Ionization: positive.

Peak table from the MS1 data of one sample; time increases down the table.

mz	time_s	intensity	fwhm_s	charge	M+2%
775.138	58	3.5e1	2	-	-
174.080	58	3.5e1	3	-	-
264.026	58	2.6e1	4	-	-
664.115	58	1.2e1	3	-	-
247.045	58	3.5e1	13	-	-
838.109	58	1.8e1	6	-	-
161.090	59	2.8e1	4	-	-
138.058	59	1.9e1	4	-	-
434.004	59	1.1e1	3	-	-
890.045	59	1.1e1	3	-	-
499.111	60	2.1e1	3	-	-
839.178	60	9.5e0	3	-	-
139.042	61	1.4e1	4	-	-
278.964	61	9.1e0	4	-	-
113.965	62	1.6e1	4	-	-
116.076	62	1.4e1	4	-	-
359.922	62	8.1e0	5	-	-
185.006	63	2.3e1	4	-	-
435.010	63	8.1e0	4	-	-
261.053	63	2.1e1	4	-	-
368.014	63	1.9e1	3	-	-
285.910	63	8.1e0	4	-	-
147.078	64	2.4e1	6	-	-
395.003	64	1.4e1	4	-	-
247.050	64	2.1e1	5	-	-
175.121	64	6.1e0	7	-	-
141.958	65	2.0e1	8	-	-
114.973	65	7.1e0	3	-	-
393.986	65	2.3e1	4	-	-
174.890	65	6.1e0	3	-	-
227.979	66	3.0e0	4	-	-
143.961	66	9.1e0	6	-	-
689.874	66	5.1e0	5	-	-
130.050	67	3.4e1	8	-	-
362.992	67	2.8e1	4	-	-
333.968	67	1.5e1	7	-	-
322.086	67	1.2e1	3	-	-
129.018	67	1.2e1	8	-	-
233.948	67	7.1e0	4	-	-
243.978	68	4.1e0	5	-	-
147.080	69	1.9e1	4	-	-
157.010	69	1.9e1	5	-	-
202.961	70	1.0e1	5	-	-
105.110	71	3.0e0	5	-	-
130.968	72	2.6e1	11	-	-
113.966	72	2.0e1	6	-	-
146.093	72	6.1e0	2	-	-
314.965	72	5.1e0	5	-	-
145.054	72	8.1e0	4	-	-
203.973	73	4.1e0	4	-	-
128.034	73	5.1e0	6	-	-
157.017	74	1.7e1	7	-	-
118.945	74	9.1e0	3	-	-
497.041	74	3.0e0	4	-	-
277.106	74	3.9e1	3	-	-
543.123	74	1.2e1	4	-	-
128.955	75	2.5e1	16	-	-
117.938	75	1.0e1	6	-	-
114.079	75	4.1e0	3	-	-
380.007	75	3.0e0	7	-	-
476.173	75	3.0e0	3	-	-
127.034	75	7.1e0	4	-	-
136.064	76	2.7e1	5	-	-
137.064	76	4.8e0	4	-	-
182.947	76	3.0e0	2	-	-
145.968	76	1.4e1	3	-	-
405.987	76	7.1e0	4	-	-
129.960	76	4.4e0	4	-	-
126.984	77	5.1e0	4	-	-
135.939	77	4.1e0	6	-	-
169.997	77	1.6e1	5	-	-
320.161	77	5.1e0	3	-	-
148.065	78	1.8e1	5	-	-
115.040	78	1.6e1	3	-	-
322.077	78	1.2e1	2	-	-
129.016	78	9.1e0	3	-	-
142.966	78	7.1e0	4	-	-
318.017	78	5.1e0	4	-	-
127.040	79	1.1e1	4	-	-
189.041	79	1.5e1	11	-	-
290.140	79	4.1e0	4	-	-
124.038	80	3.4e1	3	-	-
175.113	80	2.3e1	3	-	-
114.973	80	1.1e1	6	-	-
261.990	80	6.1e0	5	-	-
118.947	80	5.1e0	4	-	-
462.992	81	1.6e1	4	-	-
405.970	81	8.9e0	2	-	-
322.595	81	7.3e0	4	-	-
117.937	81	7.2e0	4	-	-
297.090	82	6.2e0	3	-	-
222.066	82	1.9e1	5	-	-
203.051	82	7.1e0	6	-	-
277.037	83	1.8e1	3	-	-
307.032	83	1.7e1	5	-	-
303.981	83	1.2e1	4	-	-
148.059	83	1.7e1	3	-	-
263.027	83	1.4e1	5	-	-
143.963	83	1.4e1	5	-	-
213.950	83	8.1e0	5	-	-
